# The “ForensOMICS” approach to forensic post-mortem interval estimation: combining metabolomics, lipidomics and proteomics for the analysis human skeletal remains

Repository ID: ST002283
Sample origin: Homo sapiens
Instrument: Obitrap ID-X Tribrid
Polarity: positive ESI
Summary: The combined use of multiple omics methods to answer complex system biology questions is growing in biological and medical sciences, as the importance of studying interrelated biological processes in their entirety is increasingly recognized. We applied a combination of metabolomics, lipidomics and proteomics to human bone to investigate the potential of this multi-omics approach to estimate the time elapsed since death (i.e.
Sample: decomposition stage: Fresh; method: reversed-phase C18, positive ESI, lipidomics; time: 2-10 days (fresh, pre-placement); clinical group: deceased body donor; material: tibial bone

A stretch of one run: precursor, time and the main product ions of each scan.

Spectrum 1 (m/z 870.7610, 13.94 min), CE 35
top [60-100%] at m/z 867.0190, 683.4561, 573.4897.
high [25-60%] at m/z 213.2153, 194.0322, 142.0977, 113.9970, 97.1193, 95.0856, 95.0273.

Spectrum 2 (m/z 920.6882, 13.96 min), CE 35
top [60-100%] at m/z 622.5871, 426.2649, 357.2337, 265.0601, 202.7993, 193.9445, 133.0858.
high [25-60%] at m/z 174.8300, 110.0118, 94.8876.

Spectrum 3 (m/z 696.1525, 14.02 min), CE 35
top [60-100%] at m/z 89.0597.
high [25-60%] at m/z 607.9017, 588.8137, 371.0863, 221.8427, 177.1128, 138.9535, 128.1460, 124.8343, 91.0974.

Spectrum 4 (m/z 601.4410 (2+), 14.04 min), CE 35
top [60-100%] at m/z 177.1124, 173.4655, 173.4557, 147.3633, 147.3533, 133.0860.
high [25-60%] at m/z 950.1328, 443.5161, 417.2607, 416.2591, 245.4420, 147.3727, 147.3432, 147.3324, 134.0895.
mid [5-25%] at m/z 195.1711, 167.4241, 151.5175, 147.3915, 147.3829, 141.2218, 110.6877.

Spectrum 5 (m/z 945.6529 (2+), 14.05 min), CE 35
top [60-100%] at m/z 647.6001.
high [25-60%] at m/z 603.5364, 173.4647, 173.4557.
mid [5-25%] at m/z 1478.0731, 1019.6652, 690.4857, 478.7903, 420.5028, 324.6200, 297.0875, 205.8397, 198.5171, 189.1612, 180.4914, 161.4794, 160.4199.

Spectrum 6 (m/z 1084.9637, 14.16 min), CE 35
top [60-100%] at m/z 369.3535.
high [25-60%] at m/z 443.8938, 443.1870, 408.4893, 172.0621, 156.8916, 135.8736, 117.1061.
mid [5-25%] at m/z 117.8923.

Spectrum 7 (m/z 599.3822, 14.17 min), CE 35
top [60-100%] at m/z 133.0861, 89.0599.
high [25-60%] at m/z 518.3768, 516.0453, 485.5425, 416.4680, 407.4013, 358.6850, 283.0854, 274.0503, 202.9174, 198.7991, 182.0369, 145.8833.

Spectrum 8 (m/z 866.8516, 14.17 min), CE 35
top [60-100%] at m/z 593.5804, 592.5759, 566.5582.
high [25-60%] at m/z 568.1350, 567.5638, 565.5499, 133.0864.
mid [5-25%] at m/z 800.1163, 612.0491, 526.7970, 364.2622, 356.7244, 290.0812, 111.9545, 98.8651.

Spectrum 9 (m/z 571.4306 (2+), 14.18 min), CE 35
top [60-100%] at m/z 173.4596, 133.0861.
high [25-60%] at m/z 573.3651, 555.4372, 373.2339, 177.1125, 147.3644, 147.3537.
mid [5-25%] at m/z 982.3856, 906.7093, 761.6593, 739.2396, 547.9469, 372.2328, 371.2293, 317.9951, 284.0596, 245.7965, 221.1398, 147.3740, 147.3447, 134.0894.

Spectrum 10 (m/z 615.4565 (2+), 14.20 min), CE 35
top [60-100%] at m/z 617.5135.
high [25-60%] at m/z 173.4583.
mid [5-25%] at m/z 617.5772, 617.4117, 134.0896, 133.0860.
low [0-5%] at m/z 600.4695.

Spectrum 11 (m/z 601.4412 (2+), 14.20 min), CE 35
top [60-100%] at m/z 173.4619.
high [25-60%] at m/z 603.5357, 417.2608, 262.2533, 133.0861.
mid [5-25%] at m/z 416.2581, 412.1273, 407.1340, 394.9969, 349.7435, 278.6567, 264.2692, 177.1124, 164.0356, 149.3567, 134.0895, 133.0914, 132.3573, 124.7552, 119.0573, 115.8958.

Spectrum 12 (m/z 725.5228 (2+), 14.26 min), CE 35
top [60-100%] at m/z 173.4567, 133.0861.
high [25-60%] at m/z 577.5197, 177.1126, 173.4660.
mid [5-25%] at m/z 1438.8773, 1355.7778, 1265.5023, 906.4174, 874.5630, 727.0246, 718.0128, 458.6871, 453.3581, 440.7596, 412.5416, 351.2818, 308.6646, 274.8341, 221.1387, 172.0401, 134.0896.

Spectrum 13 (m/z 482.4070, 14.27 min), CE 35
top [60-100%] at m/z 283.1757, 89.0598.
high [25-60%] at m/z 445.1984, 341.3553, 137.1754, 116.0465, 109.0156.

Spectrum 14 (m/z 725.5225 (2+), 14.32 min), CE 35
top [60-100%] at m/z 173.4644, 173.4548.
high [25-60%] at m/z 133.0860.
mid [5-25%] at m/z 824.0522, 767.1610, 526.9243, 501.4654, 497.6145, 347.3282, 222.6120, 221.1394, 200.4495, 177.1123, 142.3607, 137.0329, 136.6217, 135.3086, 134.8481, 133.1519, 130.8671, 127.8408, 126.7435.

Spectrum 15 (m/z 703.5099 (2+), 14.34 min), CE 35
top [60-100%] at m/z 173.4580, 133.0861.
high [25-60%] at m/z 221.1388, 177.1125.
mid [5-25%] at m/z 1090.8348, 1036.7683, 993.1908, 872.5424, 828.5245, 767.4736, 695.4992, 686.5154, 550.0740, 504.3133, 503.3046, 353.2180, 341.3427, 316.2934, 243.1518, 173.4673, 134.0894, 131.0703.

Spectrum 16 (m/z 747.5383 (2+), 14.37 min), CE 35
top [60-100%] at m/z 133.0860.
high [25-60%] at m/z 221.1388, 177.1125.
mid [5-25%] at m/z 1048.6477, 960.5971, 916.5687, 739.5236, 739.0212, 730.5408, 548.3369, 547.3344, 385.3694, 353.2180, 341.3426, 309.1916, 283.1757, 243.1519, 199.1257, 175.0967, 173.4581, 134.0894, 131.0704.

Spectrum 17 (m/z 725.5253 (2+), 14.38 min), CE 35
top [60-100%] at m/z 133.0860.
high [25-60%] at m/z 221.1388, 177.1124, 173.4603.
mid [5-25%] at m/z 1257.9064, 1169.8523, 1168.8521, 1124.8265, 1048.6440, 960.5961, 872.5432, 725.5224, 717.5093, 717.0084, 385.3693, 353.2181, 341.3425, 309.1913, 283.1756, 265.1653, 243.1522, 199.1255.

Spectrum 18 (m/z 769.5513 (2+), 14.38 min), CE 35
top [60-100%] at m/z 133.0860.
high [25-60%] at m/z 221.1387, 177.1124, 173.4626.
mid [5-25%] at m/z 1257.9027, 1256.9005, 1125.8274, 1080.7979, 1048.6483, 1004.6203, 769.5399, 761.5369, 524.4765, 523.4727, 496.4458, 385.3693, 341.3427, 309.1920, 283.1754, 243.1515, 199.1257, 175.0966.

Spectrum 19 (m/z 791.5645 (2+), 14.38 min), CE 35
top [60-100%] at m/z 133.0860.
high [25-60%] at m/z 493.3898, 177.1124.
mid [5-25%] at m/z 1004.6213, 783.5489, 774.5668, 603.5348, 602.5236, 575.5038, 547.4728, 519.4425, 519.4052, 494.4307, 494.3934, 493.4275, 492.3780, 491.3748, 385.3694, 341.3424, 221.1389, 184.0736, 173.4576.

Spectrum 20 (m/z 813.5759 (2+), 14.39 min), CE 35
top [60-100%] at m/z 184.0738.
mid [5-25%] at m/z 173.4610.

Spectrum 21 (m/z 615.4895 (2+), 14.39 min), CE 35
top [60-100%] at m/z 173.4624, 133.0860.
high [25-60%] at m/z 615.4886, 177.1122.
mid [5-25%] at m/z 1147.5431, 1068.0228, 1053.9427, 781.6699, 598.4604, 521.1698, 341.3443, 291.7264, 270.6020, 267.2415, 209.3084, 208.1498, 199.1255, 171.6224, 162.4114, 144.1483, 131.0704, 117.0911.

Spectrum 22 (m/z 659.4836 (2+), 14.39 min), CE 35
top [60-100%] at m/z 177.1124, 173.4622, 133.0859.
high [25-60%] at m/z 147.3592.
mid [5-25%] at m/z 1022.4637, 855.5096, 642.4872, 642.3706, 617.4596, 517.8468, 385.3710, 352.7232, 345.9788, 341.3419, 309.1909, 232.6787, 221.1385, 148.6133, 147.3775, 147.3699, 147.3486, 147.3386.

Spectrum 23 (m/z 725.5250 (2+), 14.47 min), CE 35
top [60-100%] at m/z 133.0861.
high [25-60%] at m/z 221.1388, 177.1125, 173.4561.
mid [5-25%] at m/z 1169.8558, 1168.8541, 1124.8226, 1080.7987, 1004.6213, 916.5669, 725.5225, 717.5102, 385.3693, 341.3429, 327.2021, 309.1921, 283.1756, 265.1651, 243.1515, 199.1258, 173.4658, 131.0705.

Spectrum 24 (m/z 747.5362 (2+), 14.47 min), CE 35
top [60-100%] at m/z 177.1125, 173.4574, 133.0860.
high [25-60%] at m/z 730.5406, 221.1389, 173.4669.
mid [5-25%] at m/z 1301.9274, 1213.8762, 1169.8574, 1168.8547, 1048.6382, 916.5715, 739.0206, 439.0134, 397.2456, 385.3701, 341.3422, 283.1746, 265.1649, 239.1492, 229.6517, 175.0971.

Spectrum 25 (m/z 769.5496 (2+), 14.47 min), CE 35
top [60-100%] at m/z 173.4613, 133.0861.
high [25-60%] at m/z 221.1389, 177.1125.
mid [5-25%] at m/z 1301.9460, 1136.7008, 1124.8322, 1048.6412, 941.3810, 916.5710, 761.5365, 524.4735, 429.3966, 397.2461, 385.3690, 353.2179, 341.3432, 309.1912, 265.1649, 229.6522, 199.1256, 175.0968.

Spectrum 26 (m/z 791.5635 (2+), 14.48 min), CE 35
top [60-100%] at m/z 173.4642, 133.0861.
high [25-60%] at m/z 774.5649, 493.3910, 221.1386, 177.1126, 173.4547.
mid [5-25%] at m/z 1215.8947, 1168.8566, 783.5510, 646.1639, 592.3646, 499.2724, 492.3771, 418.1439, 385.3680, 341.3422, 337.2963, 291.7468, 199.1258, 142.1024, 134.0892.

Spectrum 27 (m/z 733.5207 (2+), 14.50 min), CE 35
top [60-100%] at m/z 173.4601.
high [25-60%] at m/z 133.0860.
mid [5-25%] at m/z 1315.7742, 1162.3352, 869.1934, 737.4082, 551.8402, 551.1912, 457.5558, 348.4251, 325.5636, 290.0279, 283.1767, 280.2414, 221.1397, 211.2785, 206.6902, 185.1084, 177.1125, 160.6816, 139.3221, 134.0892.

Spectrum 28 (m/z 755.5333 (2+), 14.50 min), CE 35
top [60-100%] at m/z 173.4594.
high [25-60%] at m/z 147.3625, 147.3530, 133.0861.
mid [5-25%] at m/z 1143.7111, 971.0211, 744.8894, 533.3604, 483.3685, 435.6972, 433.4347, 353.2177, 297.1339, 221.1392, 187.2267, 177.1121, 173.9557, 164.3191, 147.3724, 147.3438, 147.3331, 129.9807.

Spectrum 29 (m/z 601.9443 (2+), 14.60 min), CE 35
top [60-100%] at m/z 173.4579, 133.0860.
high [25-60%] at m/z 177.1125.
mid [5-25%] at m/z 965.7188, 753.1083, 676.2188, 636.3904, 593.4285, 354.2209, 344.8609, 315.4710, 313.3101, 254.9989, 238.5656, 234.5539, 221.1387, 199.1260, 184.2034, 178.1159, 173.4674, 134.0895, 117.0911.

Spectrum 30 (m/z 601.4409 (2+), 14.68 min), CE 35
top [60-100%] at m/z 173.4646, 173.4551.
high [25-60%] at m/z 133.0859.
mid [5-25%] at m/z 1102.1823, 940.0964, 919.6871, 870.2103, 658.6262, 631.5905, 463.0645, 417.2593, 416.2585, 328.7137, 288.6655, 244.2299, 242.5149, 221.1382, 177.1122, 160.1170, 135.8793, 121.0646, 117.0910.

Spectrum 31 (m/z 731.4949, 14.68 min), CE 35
top [60-100%] at m/z 731.4980, 523.4241, 368.8679, 207.1398, 155.9516, 133.0866, 89.0602.

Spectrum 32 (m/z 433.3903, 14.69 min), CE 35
top [60-100%] at m/z 133.0863, 89.0597.
high [25-60%] at m/z 417.8490, 410.0128, 386.3147, 369.0046, 244.0479, 174.8730, 97.8732, 88.8638, 67.0187.

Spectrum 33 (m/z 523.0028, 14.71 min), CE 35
top [60-100%] at m/z 133.0863, 89.0598.
high [25-60%] at m/z 332.7313, 291.9441, 138.9887, 87.0442.

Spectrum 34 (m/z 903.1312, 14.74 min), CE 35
top [60-100%] at m/z 603.5354.
mid [5-25%] at m/z 605.5491, 604.5396, 602.5264, 601.5206, 265.2526, 95.0855.
low [0-5%] at m/z 135.1172, 97.1011.

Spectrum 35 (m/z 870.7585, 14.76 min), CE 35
top [60-100%] at m/z 801.3040, 784.0408, 756.7278, 721.2867, 649.9188, 590.7427, 573.4883, 435.3304, 246.9861, 179.9922.
high [25-60%] at m/z 181.9394, 179.8939, 121.0014, 120.0241, 118.1090, 114.1364, 105.0661.

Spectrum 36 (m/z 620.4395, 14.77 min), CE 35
top [60-100%] at m/z 620.4426.
high [25-60%] at m/z 603.4109, 277.2168, 133.0862, 89.0597.
mid [5-25%] at m/z 413.7856, 266.8541, 262.2534, 238.0708, 227.2010, 177.1120, 144.0709, 116.9775, 111.8443, 87.0443, 77.8990.

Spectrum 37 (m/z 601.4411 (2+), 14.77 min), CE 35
top [60-100%] at m/z 173.4630, 133.0862.
high [25-60%] at m/z 177.1124, 147.3639, 147.3533.
mid [5-25%] at m/z 941.8641, 930.6224, 890.7444, 585.4458, 415.2561, 284.4010, 276.8924, 256.1650, 173.4540, 169.0608, 147.3729, 147.3438, 147.3240, 140.6313, 131.9867, 129.8721, 127.6905.

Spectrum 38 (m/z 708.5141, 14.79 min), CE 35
top [60-100%] at m/z 665.4693, 496.2751, 133.0871, 89.0602.
high [25-60%] at m/z 609.4045, 602.1161, 571.1546, 546.3565, 497.2740, 348.8878, 304.7492, 177.1142, 112.1255.

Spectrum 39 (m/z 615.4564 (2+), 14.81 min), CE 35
top [60-100%] at m/z 173.4656, 173.4562.
high [25-60%] at m/z 617.5857, 617.4097, 133.0860.
mid [5-25%] at m/z 933.1295, 694.1785, 617.4990, 595.4499, 554.7787, 544.9863, 528.5652, 512.2847, 491.2684, 373.9124, 321.3763, 292.5093, 277.6469, 177.1125, 175.4281, 173.4887, 173.4198.

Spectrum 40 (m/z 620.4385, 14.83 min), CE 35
top [60-100%] at m/z 620.4426.
high [25-60%] at m/z 603.4119, 277.2168, 233.1909, 133.0861, 89.0597.
mid [5-25%] at m/z 491.2869, 324.6976, 321.2437, 280.2637, 239.1498, 227.2012, 177.1123, 165.0921, 159.8939, 147.0805, 121.0650, 87.0443.

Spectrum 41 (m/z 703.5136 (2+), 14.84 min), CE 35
top [60-100%] at m/z 133.0861.
high [25-60%] at m/z 177.1125.
mid [5-25%] at m/z 1168.8632, 1080.7965, 872.5451, 828.5217, 695.4999, 694.9971, 686.5142, 504.3097, 341.3426, 309.1910, 283.1756, 265.1655, 229.6521, 221.1388, 199.1257, 178.1159, 173.4647, 173.4551, 134.0894, 131.0706.

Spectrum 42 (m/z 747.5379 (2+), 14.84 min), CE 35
top [60-100%] at m/z 133.0860.
high [25-60%] at m/z 221.1389, 177.1124.
mid [5-25%] at m/z 1169.8547, 1124.8303, 1048.6545, 1004.6207, 739.5242, 739.0220, 730.5414, 548.3361, 385.3696, 353.2179, 341.3422, 309.1920, 283.1760, 199.1257, 175.0968, 173.4645, 173.4550, 134.0895, 131.0704.

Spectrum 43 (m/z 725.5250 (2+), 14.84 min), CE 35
top [60-100%] at m/z 133.0861.
high [25-60%] at m/z 221.1388, 177.1125.
mid [5-25%] at m/z 1257.9054, 1212.8782, 1125.8271, 1004.6241, 960.5945, 872.5450, 828.5178, 725.5217, 717.5105, 717.0099, 385.3695, 353.2186, 341.3427, 309.1914, 283.1763, 265.1653, 243.1520, 199.1257, 173.4642.

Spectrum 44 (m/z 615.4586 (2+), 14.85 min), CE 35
top [60-100%] at m/z 133.0860.
high [25-60%] at m/z 598.4622, 416.2588, 415.2556, 177.1124.
mid [5-25%] at m/z 1036.7737, 948.7172, 916.5709, 872.5477, 828.5162, 784.4900, 740.4637, 723.4351, 606.9436, 597.4050, 385.3690, 353.2168, 341.3419, 221.1389, 173.4651, 173.4555, 117.0910.

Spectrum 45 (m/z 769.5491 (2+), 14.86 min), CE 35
top [60-100%] at m/z 133.0861.
high [25-60%] at m/z 221.1389, 177.1125, 173.4660, 173.4564.
mid [5-25%] at m/z 1301.9313, 1256.9031, 1213.8888, 1212.8801, 1169.8590, 1168.8448, 1092.6765, 1004.6259, 916.5685, 872.5460, 769.5477, 761.5374, 385.3694, 353.2191, 341.3431, 199.1257, 131.0707.

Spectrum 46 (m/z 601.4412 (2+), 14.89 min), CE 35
top [60-100%] at m/z 173.4647, 173.4552, 133.0860.
high [25-60%] at m/z 416.2594, 177.1119.
mid [5-25%] at m/z 853.6704, 652.2100, 415.2538, 412.0490, 393.4602, 371.2286, 264.2675, 256.1937, 178.1170, 177.7566, 163.7573, 152.6772, 150.6522, 149.5034, 134.0897, 132.3440, 122.8275.

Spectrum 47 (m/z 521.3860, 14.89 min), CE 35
top [60-100%] at m/z 105.0702, 89.0597.
high [25-60%] at m/z 467.8761, 133.0863, 79.9334, 75.9418.

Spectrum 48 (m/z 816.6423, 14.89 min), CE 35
top [60-100%] at m/z 693.5441, 653.4739, 521.4565, 465.0674, 305.8288.
high [25-60%] at m/z 159.8403, 102.9876, 94.9362, 89.0597.

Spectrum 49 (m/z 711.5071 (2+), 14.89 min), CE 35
top [60-100%] at m/z 173.4575.
high [25-60%] at m/z 356.0703, 147.3734, 147.3625, 147.3532, 133.0859.
mid [5-25%] at m/z 1303.3774, 993.9048, 950.1893, 754.6472, 713.6779, 440.2366, 231.1882, 206.7173, 204.7636, 173.4667, 167.3297, 167.0966, 147.3424, 147.3337, 130.3547, 129.0491.

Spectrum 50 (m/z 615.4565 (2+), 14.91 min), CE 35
top [60-100%] at m/z 617.4111, 173.4566.
high [25-60%] at m/z 617.5820, 617.5109, 173.4662, 133.0861.
mid [5-25%] at m/z 861.3777, 617.4602, 539.3008, 450.4292, 298.6042, 253.7771, 245.0696, 238.4073, 219.8126, 178.1162, 177.1124, 168.7312, 149.7357, 141.1257, 134.0897, 113.0381.

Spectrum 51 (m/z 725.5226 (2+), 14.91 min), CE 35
top [60-100%] at m/z 173.4634, 133.0861.
high [25-60%] at m/z 177.1124, 173.4539.
mid [5-25%] at m/z 1048.6632, 954.8738, 816.6604, 718.0175, 717.5093, 362.2961, 341.3448, 296.0815, 263.4170, 241.4763, 221.1394, 199.1413, 186.0319, 178.1154, 142.6815, 136.9705, 134.0891.

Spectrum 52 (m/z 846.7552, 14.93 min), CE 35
top [60-100%] at m/z 575.5054, 549.4891, 547.4745.
high [25-60%] at m/z 601.5212, 587.7869, 573.7266, 573.4873, 462.7617, 283.2625.
mid [5-25%] at m/z 647.8936, 612.1068, 517.3123, 505.3953, 496.5831, 487.0032, 482.9513, 398.1496, 315.8620, 255.1772, 254.7136, 121.1014, 95.0856.

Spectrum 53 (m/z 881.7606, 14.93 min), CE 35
top [60-100%] at m/z 881.7563.
high [25-60%] at m/z 790.7461, 346.7797.
mid [5-25%] at m/z 520.6381, 471.3155, 450.2952, 328.1814, 243.8224, 237.9616, 190.2099, 139.1243, 108.0485.

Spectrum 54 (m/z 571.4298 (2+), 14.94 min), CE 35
top [60-100%] at m/z 173.4589, 133.0860.
high [25-60%] at m/z 573.3642, 555.4354, 371.2291, 177.1126, 147.3597.
mid [5-25%] at m/z 554.3536, 498.0102, 447.4262, 373.2350, 323.4925, 284.0597, 269.1458, 205.3502, 155.4834, 147.3683, 147.3476, 147.3392, 136.2183, 134.0900, 111.6548.

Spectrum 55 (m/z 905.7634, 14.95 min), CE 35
top [60-100%] at m/z 905.7545, 133.0860.
high [25-60%] at m/z 878.6611, 606.5548, 605.5500, 568.7402, 425.7581, 369.0109, 342.3447, 218.0002, 177.1123, 170.0977.
mid [5-25%] at m/z 109.1459, 97.1014, 97.0822.

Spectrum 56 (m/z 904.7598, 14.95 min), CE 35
top [60-100%] at m/z 605.5482, 133.0862.
high [25-60%] at m/z 887.6686, 876.0448, 604.5407, 177.1129.
mid [5-25%] at m/z 446.0768, 435.7553, 303.9713, 297.3173, 263.1323, 233.2683, 198.0327, 141.9804, 125.8970.

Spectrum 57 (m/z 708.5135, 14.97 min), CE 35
top [60-100%] at m/z 665.4676, 609.4035, 496.2736, 89.0604.
high [25-60%] at m/z 553.3426, 552.3380, 497.2776, 441.2148, 439.2060, 385.1506, 343.3166, 224.9907, 146.9384, 133.0868, 129.8520, 109.1020, 91.0620.
mid [5-25%] at m/z 180.9724.

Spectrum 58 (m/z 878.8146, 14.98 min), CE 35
top [60-100%] at m/z 579.5300.
high [25-60%] at m/z 861.6183, 810.5206, 605.5477, 578.5241, 477.7294, 472.0779, 133.0861.
mid [5-25%] at m/z 304.1223, 113.0887, 91.0591.

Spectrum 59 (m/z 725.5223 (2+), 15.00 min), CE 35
top [60-100%] at m/z 173.4648, 173.4552, 147.3557.
high [25-60%] at m/z 727.6959, 147.3847, 147.3754, 147.3650, 133.0860.
mid [5-25%] at m/z 751.6849, 748.2221, 426.2538, 231.0255, 230.2905, 217.5780, 177.1130, 152.5095, 147.4032, 147.3452, 147.3360, 145.9781, 145.7417, 138.8879.
